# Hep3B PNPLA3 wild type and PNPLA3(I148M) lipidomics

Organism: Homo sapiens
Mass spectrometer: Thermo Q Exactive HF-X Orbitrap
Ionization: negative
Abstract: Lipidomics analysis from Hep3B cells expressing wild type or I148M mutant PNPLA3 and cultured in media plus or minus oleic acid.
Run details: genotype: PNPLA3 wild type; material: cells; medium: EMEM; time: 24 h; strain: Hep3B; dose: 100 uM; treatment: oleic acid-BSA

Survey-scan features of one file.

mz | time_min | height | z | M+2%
1623.8914 | 18.69 | 4.1e4 | - | -
1497.9750 | 18.70 | 9.0e4 | - | -
698.4707 | 18.70 | 8.4e4 | 2 | -
1555.9048 | 18.70 | 6.3e4 | 1 | 39
1419.9300 | 18.72 | 3.0e5 | 1 | -
722.6667 | 18.72 | 2.4e5 | 1 | -
735.5816 | 18.72 | 2.2e5 | - | -
1487.9167 | 18.72 | 1.1e5 | 1 | 42
737.5802 | 18.72 | 1.0e5 | - | -
790.6553 | 18.72 | 9.6e4 | - | -
537.5250 | 18.73 | 2.4e5 | - | -
859.5885 | 18.73 | 2.1e5 | - | -
1011.8108 | 18.75 | 5.7e4 | 1 | -
621.4753 | 18.78 | 4.1e4 | - | -
985.7949 | 18.78 | 3.9e4 | - | -
552.5441 | 18.79 | 9.5e4 | - | -
812.5851 | 18.79 | 3.8e4 | - | -
860.5915 | 18.81 | 1.4e5 | 1 | -
481.3321 | 18.81 | 1.1e5 | - | -
846.7557 | 18.81 | 9.8e4 | - | -
1495.9601 | 18.81 | 6.6e4 | 1 | -
659.4537 | 18.81 | 4.6e4 | 1 | -
1649.9076 | 18.81 | 4.5e4 | 1 | -
834.7559 | 18.82 | 1.7e5 | 1 | -
1513.9323 | 18.82 | 1.5e5 | 1 | 36
711.4786 | 18.82 | 1.4e5 | 2 | -
473.2823 | 18.82 | 9.6e4 | 1 | -
1581.9198 | 18.82 | 7.8e4 | 1 | 50
902.7437 | 18.82 | 4.8e4 | - | -
595.5673 | 18.82 | 4.5e4 | - | -
297.1621 | 18.82 | 4.3e4 | - | -
551.5407 | 18.83 | 1.9e5 | - | -
839.6183 | 18.83 | 7.1e4 | - | -
629.4428 | 18.83 | 4.4e4 | - | -
856.6803 | 18.85 | 6.7e4 | - | -
747.6159 | 18.88 | 1.9e5 | - | -
1385.9483 | 18.88 | 1.3e5 | 1 | 43
840.6214 | 18.88 | 5.1e4 | - | -
1471.9608 | 18.89 | 3.0e5 | 1 | -
1539.9489 | 18.89 | 9.4e4 | 1 | 50
1607.9343 | 18.89 | 6.8e4 | 1 | 41
757.6463 | 18.89 | 4.0e4 | 1 | -
724.4865 | 18.92 | 9.9e4 | 2 | -
1675.9223 | 18.92 | 4.1e4 | 1 | -
531.4082 | 18.94 | 4.9e4 | - | -
741.5688 | 18.94 | 4.4e4 | - | -
1411.9643 | 18.95 | 2.9e5 | 1 | 39
702.5870 | 18.95 | 6.7e4 | - | -
1433.9452 | 18.97 | 5.0e4 | 1 | -
694.6716 | 18.97 | 4.3e4 | - | -
967.8447 | 18.98 | 4.8e4 | 1 | -
1461.9765 | 18.98 | 4.2e4 | 1 | -
736.5848 | 19.00 | 1.2e5 | - | -
717.6113 | 19.03 | 4.2e4 | - | -
504.9364 | 19.03 | 4.1e4 | - | -
1437.9809 | 19.04 | 2.4e5 | 1 | 44
1499.9881 | 19.04 | 7.9e4 | 1 | -
520.9097 | 19.06 | 3.1e5 | 1 | -
1395.9300 | 19.06 | 6.9e4 | - | -
1347.9306 | 19.06 | 6.8e4 | 1 | 35
1459.9603 | 19.06 | 6.2e4 | 1 | -
1373.9477 | 19.09 | 3.6e5 | 1 | 43
822.7562 | 19.10 | 9.3e4 | 1 | -
1489.9344 | 19.10 | 8.9e4 | 1 | -
820.7403 | 19.10 | 7.5e4 | - | -
1396.9333 | 19.10 | 6.7e4 | - | -
1421.9452 | 19.11 | 2.7e5 | 1 | -
846.7555 | 19.11 | 6.6e4 | 1 | -
1557.9208 | 19.11 | 4.5e4 | 1 | -
265.1477 | 19.11 | 4.0e4 | - | -
916.7584 | 19.13 | 9.5e4 | 1 | -
699.4776 | 19.13 | 8.3e4 | 2 | -
1463.9951 | 19.13 | 4.7e4 | - | -
1007.8969 | 19.13 | 4.0e4 | - | -
716.6160 | 19.14 | 4.5e4 | - | -
1516.9513 | 19.16 | 1.5e5 | 1 | -
500.4384 | 19.16 | 1.1e5 | - | -
462.3224 | 19.16 | 5.2e4 | - | -
1561.9489 | 19.16 | 4.0e4 | 1 | -
1532.9275 | 19.16 | 4.0e4 | 1 | -
565.5562 | 19.17 | 2.4e5 | - | -
579.5720 | 19.17 | 1.9e5 | - | -
1583.9344 | 19.17 | 8.9e4 | 1 | 56
667.6235 | 19.17 | 8.5e4 | - | -
221.1542 | 19.17 | 6.5e4 | - | -
1651.9242 | 19.17 | 6.3e4 | 1 | -
874.7863 | 19.17 | 5.1e4 | - | -
1509.9300 | 19.17 | 4.3e4 | 1 | -
293.1758 | 19.19 | 3.1e5 | - | -
583.5298 | 19.19 | 2.8e5 | - | -
712.4863 | 19.19 | 1.7e5 | 2 | -
715.6125 | 19.19 | 8.6e4 | - | -
557.5022 | 19.19 | 3.7e4 | - | -
1515.9482 | 19.20 | 1.5e5 | - | -
597.5454 | 19.20 | 6.1e4 | 1 | -
1498.9772 | 19.20 | 5.8e4 | - | -
499.4352 | 19.23 | 2.7e5 | - | -
593.5878 | 19.23 | 1.8e5 | - | -
457.3882 | 19.23 | 6.8e4 | - | -
1535.9436 | 19.23 | 4.2e4 | 1 | 52
623.5985 | 19.25 | 5.0e4 | - | -
1677.9394 | 19.25 | 4.2e4 | 1 | -
556.5012 | 19.26 | 1.5e5 | - | -
1541.9629 | 19.26 | 1.3e5 | 1 | 51
541.4832 | 19.26 | 1.0e5 | - | -
582.5306 | 19.26 | 5.7e4 | - | -
313.2383 | 19.26 | 4.5e4 | - | -
725.4947 | 19.28 | 1.8e5 | 2 | -
584.5326 | 19.28 | 1.3e5 | - | -
862.6856 | 19.28 | 8.3e4 | 1 | -
569.5144 | 19.28 | 7.2e4 | - | -
608.6068 | 19.28 | 6.8e4 | - | -
708.6887 | 19.28 | 4.7e4 | - | -
482.3355 | 19.28 | 4.3e4 | - | -
329.2331 | 19.28 | 4.1e4 | - | -
248.9724 | 19.29 | 3.7e5 | - | -
611.5614 | 19.29 | 1.9e5 | - | -
1609.9500 | 19.29 | 8.9e4 | 1 | 48
1294.1244 | 19.29 | 6.8e4 | 1 | -
227.0921 | 19.29 | 5.4e4 | - | -
239.1286 | 19.29 | 4.1e4 | - | -
1387.9619 | 19.31 | 6.9e4 | 1 | 53
214.4309 | 19.31 | 5.5e4 | - | -
288.1397 | 19.34 | 4.3e4 | - | -
1413.9793 | 19.35 | 2.2e5 | 1 | 35
727.5997 | 19.35 | 5.0e4 | - | -
1435.9617 | 19.35 | 4.5e4 | - | -
1479.0126 | 19.37 | 1.9e5 | - | -
743.6323 | 19.37 | 3.7e4 | - | -
566.5596 | 19.38 | 1.1e5 | - | -
348.9537 | 19.40 | 7.9e4 | - | -
624.8682 | 19.40 | 4.2e4 | - | -
1436.9638 | 19.40 | 4.0e4 | - | -
1439.9947 | 19.41 | 2.8e5 | 1 | 44
1461.9762 | 19.41 | 6.4e4 | 1 | -
848.7715 | 19.41 | 5.5e4 | - | -
650.8687 | 19.41 | 3.9e4 | - | -
248.9720 | 19.43 | 3.8e5 | - | -
248.8852 | 19.43 | 1.2e5 | - | -
504.9361 | 19.43 | 8.9e4 | - | -
374.9065 | 19.43 | 6.8e4 | - | -
656.8849 | 19.43 | 6.5e4 | - | -
1502.0025 | 19.43 | 5.4e4 | 1 | -
822.7565 | 19.43 | 5.3e4 | - | -
506.9816 | 19.43 | 3.9e4 | - | -
556.8800 | 19.43 | 3.7e4 | - | -
249.0310 | 19.44 | 1.2e5 | - | -
1013.8260 | 19.44 | 5.7e4 | - | -
435.8936 | 19.44 | 3.9e4 | - | -
248.8891 | 19.46 | 1.1e5 | - | -
578.8682 | 19.46 | 4.1e4 | - | -
1467.0147 | 19.46 | 3.8e4 | - | -
296.8929 | 19.47 | 5.7e4 | - | -
1592.3736 | 19.49 | 5.8e4 | 1 | 69
625.5769 | 19.50 | 4.8e4 | - | -
1466.0079 | 19.50 | 4.4e4 | - | -
553.5018 | 19.50 | 3.7e4 | - | -
1375.9627 | 19.51 | 1.4e5 | 1 | 41
975.9074 | 19.51 | 4.3e4 | - | -
995.8756 | 19.53 | 2.1e5 | 1 | 23
629.4427 | 19.53 | 4.1e4 | - | -
1491.9508 | 19.55 | 5.1e4 | 1 | -
748.6190 | 19.55 | 4.9e4 | - | -
668.6262 | 19.55 | 4.8e4 | - | -
383.3529 | 19.55 | 4.8e4 | - | -
542.4858 | 19.55 | 4.7e4 | - | -
773.6414 | 19.55 | 3.9e4 | - | -
555.4981 | 19.56 | 3.5e5 | - | -
1517.9637 | 19.56 | 1.1e5 | - | -
612.5639 | 19.56 | 8.0e4 | - | -
229.9054 | 19.56 | 5.7e4 | - | -
315.2538 | 19.56 | 4.4e4 | - | -
1449.9767 | 19.58 | 3.8e5 | 1 | -
248.9721 | 19.58 | 3.6e5 | - | -
639.5928 | 19.58 | 1.1e5 | - | -
1404.9876 | 19.58 | 1.1e5 | 1 | -
1294.1232 | 19.58 | 4.1e4 | 1 | -
723.6859 | 19.58 | 4.1e4 | - | -
713.4945 | 19.59 | 1.1e5 | 2 | -
485.4196 | 19.59 | 1.1e5 | - | -
1585.9498 | 19.59 | 7.3e4 | 1 | 53
700.4876 | 19.59 | 4.5e4 | 2 | -
1679.9526 | 19.59 | 4.4e4 | - | -
525.4701 | 19.59 | 4.4e4 | - | -
299.2590 | 19.59 | 3.9e4 | - | -
1518.9674 | 19.60 | 1.0e5 | 1 | -
407.1685 | 19.60 | 8.4e4 | - | -
695.6545 | 19.60 | 5.5e4 | - | -
271.2279 | 19.60 | 4.5e4 | - | -
570.5171 | 19.60 | 4.0e4 | - | -
299.9188 | 19.62 | 3.8e5 | - | -
1543.9799 | 19.62 | 1.2e5 | 1 | 59
513.4512 | 19.62 | 1.0e5 | - | -
1611.9655 | 19.62 | 8.4e4 | 1 | -
440.4186 | 19.62 | 6.6e4 | - | -
640.5947 | 19.62 | 6.3e4 | - | -
213.9103 | 19.62 | 3.8e4 | - | -
290.8656 | 19.63 | 5.4e4 | - | -
297.0589 | 19.65 | 4.3e4 | - | -
226.9846 | 19.65 | 4.1e4 | - | -
726.5026 | 19.66 | 1.4e5 | 2 | -
394.8917 | 19.66 | 5.8e4 | - | -
464.9547 | 19.66 | 5.6e4 | - | -
1014.8294 | 19.66 | 4.5e4 | - | -
214.4283 | 19.68 | 9.9e4 | - | -
387.1022 | 19.68 | 4.1e4 | - | -
848.7711 | 19.69 | 1.7e5 | 1 | -
332.9218 | 19.69 | 1.4e5 | - | -
1481.0283 | 19.69 | 1.3e5 | - | -
219.8782 | 19.69 | 1.3e5 | - | -
248.9404 | 19.69 | 1.0e5 | - | -
498.1531 | 19.69 | 5.4e4 | - | -
873.7186 | 19.69 | 4.7e4 | - | -
298.9571 | 19.69 | 4.7e4 | - | -
226.9713 | 19.69 | 4.4e4 | - | -
525.4704 | 19.69 | 3.7e4 | - | -
248.8844 | 19.71 | 1.8e5 | - | -
248.9795 | 19.71 | 8.9e4 | - | -
356.1439 | 19.71 | 6.4e4 | - | -
248.9931 | 19.71 | 6.2e4 | - | -
435.8937 | 19.71 | 6.0e4 | - | -
761.6046 | 19.71 | 4.2e4 | - | -
506.9813 | 19.71 | 3.9e4 | - | -
446.9056 | 19.72 | 2.1e5 | - | -
402.9844 | 19.72 | 1.3e5 | - | -
294.1791 | 19.72 | 7.9e4 | - | -
248.9358 | 19.72 | 7.0e4 | - | -
876.8026 | 19.72 | 5.5e4 | - | -
300.9018 | 19.72 | 4.4e4 | - | -
285.0315 | 19.72 | 4.3e4 | - | -
210.9686 | 19.72 | 4.1e4 | - | -
1415.9947 | 19.74 | 9.4e4 | 1 | 53
367.9603 | 19.74 | 5.8e4 | - | -
1503.0081 | 19.74 | 4.1e4 | - | -
396.8909 | 19.74 | 3.8e4 | - | -
378.9182 | 19.75 | 3.5e5 | 1 | -
238.9315 | 19.75 | 1.3e5 | - | -
348.9539 | 19.75 | 1.1e5 | - | -
430.9283 | 19.75 | 8.0e4 | - | -
357.0112 | 19.75 | 7.2e4 | - | -
439.8884 | 19.75 | 4.6e4 | - | -
440.8886 | 19.75 | 4.4e4 | - | -
401.0824 | 19.75 | 4.1e4 | - | -
280.9664 | 19.75 | 3.8e4 | - | -
1442.0102 | 19.77 | 1.8e5 | 1 | 58
367.9064 | 19.77 | 1.1e5 | - | -
949.7504 | 19.77 | 1.0e5 | 1 | -
308.9158 | 19.77 | 5.5e4 | - | -
372.9016 | 19.77 | 4.4e4 | - | -
482.3358 | 19.77 | 4.4e4 | - | -
453.9259 | 19.77 | 4.2e4 | - | -
248.9480 | 19.78 | 2.4e5 | - | -
334.9971 | 19.78 | 1.5e5 | - | -
333.9378 | 19.78 | 6.3e4 | - | -
396.9675 | 19.78 | 4.4e4 | - | -
1007.8976 | 19.78 | 4.2e4 | - | -
236.1051 | 19.80 | 9.0e4 | - | -
248.9299 | 19.80 | 8.5e4 | - | -
224.8798 | 19.80 | 7.7e4 | - | -
606.9476 | 19.80 | 5.5e4 | - | -
744.5984 | 19.80 | 4.7e4 | - | -
462.8795 | 19.80 | 4.5e4 | - | -
328.9034 | 19.80 | 4.1e4 | - | -
400.9090 | 19.81 | 1.3e5 | - | -
514.8926 | 19.81 | 1.3e5 | - | -
436.9490 | 19.81 | 9.0e4 | - | -
651.6295 | 19.81 | 3.8e4 | - | -
306.9188 | 19.83 | 1.6e5 | - | -
1294.1252 | 19.83 | 1.2e5 | 1 | -
468.8963 | 19.83 | 1.1e5 | - | -
798.6053 | 19.83 | 4.9e4 | - | -
510.8814 | 19.83 | 4.7e4 | - | -
486.4224 | 19.83 | 4.0e4 | - | -
587.4715 | 19.83 | 3.9e4 | - | -
637.5892 | 19.83 | 3.9e4 | - | -
452.9225 | 19.84 | 3.5e5 | - | -
536.8838 | 19.84 | 1.3e5 | - | -
374.9066 | 19.84 | 9.6e4 | - | -
580.5754 | 19.84 | 9.3e4 | - | -
582.8802 | 19.84 | 6.8e4 | - | -
368.8893 | 19.84 | 5.6e4 | - | -
1468.0212 | 19.84 | 5.5e4 | - | -
624.8674 | 19.84 | 5.2e4 | - | -
556.8802 | 19.84 | 5.0e4 | - | -
719.5859 | 19.84 | 4.8e4 | - | -
469.9130 | 19.84 | 4.8e4 | - | -
530.8670 | 19.84 | 4.5e4 | - | -
498.9165 | 19.84 | 4.3e4 | - | -
376.9035 | 19.84 | 3.7e4 | - | -
504.9363 | 19.85 | 1.9e5 | - | -
588.8973 | 19.85 | 1.2e5 | - | -
656.8848 | 19.85 | 8.8e4 | - | -
442.8938 | 19.85 | 8.0e4 | - | -
488.8934 | 19.85 | 5.3e4 | - | -
273.9803 | 19.85 | 5.2e4 | - | -
401.9254 | 19.85 | 5.0e4 | - | -
604.8720 | 19.85 | 4.6e4 | - | -
364.8793 | 19.85 | 4.2e4 | - | -
572.8539 | 19.85 | 3.8e4 | - | -
274.9764 | 19.87 | 1.7e5 | - | -
538.9592 | 19.87 | 8.1e4 | - | -
859.5869 | 19.87 | 4.5e4 | - | -
280.8983 | 19.87 | 4.0e4 | - | -
794.6319 | 19.87 | 3.9e4 | - | -
542.4858 | 19.87 | 3.8e4 | - | -
723.6856 | 19.87 | 3.7e4 | - | -
581.1379 | 19.89 | 3.8e4 | - | -
714.6235 | 19.90 | 4.3e4 | - | -
472.9168 | 19.90 | 3.7e4 | - | -
430.0689 | 19.93 | 1.1e5 | - | -
248.9796 | 19.93 | 9.6e4 | - | -
594.5912 | 19.93 | 8.9e4 | - | -
1519.9783 | 19.93 | 4.6e4 | 1 | -
286.0267 | 19.94 | 2.7e5 | - | -
1403.9939 | 19.94 | 2.5e5 | 1 | 45
1480.0194 | 19.94 | 2.1e5 | - | -
1545.9949 | 19.94 | 7.9e4 | - | -
330.9933 | 19.94 | 6.5e4 | - | -
328.9802 | 19.94 | 5.2e4 | - | -
371.9007 | 19.94 | 5.1e4 | - | -
248.7136 | 19.94 | 4.0e4 | - | -
673.4809 | 19.94 | 3.8e4 | - | -
249.0334 | 19.96 | 2.2e5 | - | -
222.8778 | 19.96 | 1.7e5 | - | -
949.7503 | 19.96 | 1.3e5 | 1 | -
727.5100 | 19.96 | 1.1e5 | 2 | -
221.8784 | 19.96 | 8.7e4 | - | -
218.8776 | 19.96 | 7.8e4 | - | -
300.9198 | 19.96 | 4.8e4 | - | -
714.5033 | 19.96 | 4.6e4 | - | -
257.1759 | 19.96 | 4.5e4 | - | -
328.9978 | 19.96 | 4.3e4 | - | -
290.8654 | 19.96 | 3.8e4 | - | -
220.8771 | 19.98 | 1.3e5 | - | -
216.8792 | 19.98 | 1.2e5 | - | -
559.4400 | 19.98 | 5.8e4 | - | -
471.4040 | 19.98 | 5.8e4 | - | -
954.8502 | 19.98 | 5.3e4 | - | -
514.4541 | 19.98 | 5.3e4 | - | -
243.1599 | 19.98 | 3.8e4 | - | -
248.9319 | 19.99 | 7.4e4 | - | -
1449.9766 | 19.99 | 4.5e4 | - | -
312.1719 | 19.99 | 3.8e4 | - | -
1478.0067 | 20.01 | 3.0e5 | 1 | -
1482.0369 | 20.01 | 1.3e5 | 1 | -
214.4256 | 20.01 | 7.5e4 | - | -
1546.9979 | 20.01 | 7.2e4 | 1 | -
1613.9800 | 20.01 | 4.8e4 | 1 | -
506.9817 | 20.01 | 3.8e4 | - | -
213.9104 | 20.02 | 4.4e4 | - | -
295.2277 | 20.02 | 3.8e4 | - | -
588.8975 | 20.05 | 1.1e5 | - | -
374.9066 | 20.05 | 9.4e4 | - | -
470.9719 | 20.05 | 8.5e4 | - | -
472.9174 | 20.05 | 6.2e4 | - | -
273.9802 | 20.05 | 5.0e4 | - | -
728.5137 | 20.05 | 4.9e4 | - | -
488.8931 | 20.05 | 4.6e4 | - | -
813.5975 | 20.07 | 1.9e5 | - | -
735.5810 | 20.07 | 1.4e5 | - | -
514.8925 | 20.07 | 1.2e5 | - | -
656.8850 | 20.07 | 8.5e4 | - | -
442.8939 | 20.07 | 7.2e4 | - | -
715.6125 | 20.07 | 6.7e4 | - | -
582.8808 | 20.07 | 5.4e4 | - | -
798.6053 | 20.07 | 4.4e4 | - | -
498.9158 | 20.07 | 4.3e4 | - | -
606.9475 | 20.07 | 4.3e4 | - | -
607.6035 | 20.08 | 1.3e5 | - | -
468.8963 | 20.08 | 8.6e4 | - | -
401.9254 | 20.08 | 5.3e4 | - | -
604.8717 | 20.08 | 4.6e4 | - | -
510.8813 | 20.08 | 4.5e4 | - | -
410.9513 | 20.08 | 4.4e4 | - | -
248.8897 | 20.10 | 2.0e5 | - | -
504.9364 | 20.10 | 1.8e5 | - | -
1444.0245 | 20.10 | 4.9e4 | - | -
297.0589 | 20.10 | 4.4e4 | - | -
203.9285 | 20.10 | 4.1e4 | - | -
250.9642 | 20.11 | 3.6e5 | - | -
248.9449 | 20.11 | 3.0e5 | - | -
250.1084 | 20.11 | 1.1e5 | - | -
247.8198 | 20.11 | 1.0e5 | - | -
248.9280 | 20.11 | 7.5e4 | - | -
396.8910 | 20.11 | 5.2e4 | - | -
265.9505 | 20.11 | 4.9e4 | - | -
247.8122 | 20.11 | 4.8e4 | - | -
223.0281 | 20.11 | 4.4e4 | - | -
723.6859 | 20.11 | 4.2e4 | - | -
204.9699 | 20.13 | 1.7e5 | - | -
303.9135 | 20.13 | 4.4e4 | - | -
651.6292 | 20.13 | 4.1e4 | - | -
249.0291 | 20.14 | 1.9e5 | - | -
942.8490 | 20.14 | 1.6e5 | 1 | -
214.4291 | 20.14 | 6.4e4 | - | -
328.9976 | 20.14 | 4.8e4 | - | -
429.1505 | 20.16 | 6.2e4 | - | -
977.7814 | 20.17 | 3.1e5 | 1 | 27
315.2538 | 20.17 | 4.1e4 | - | -
1445.0293 | 20.17 | 3.8e4 | - | -
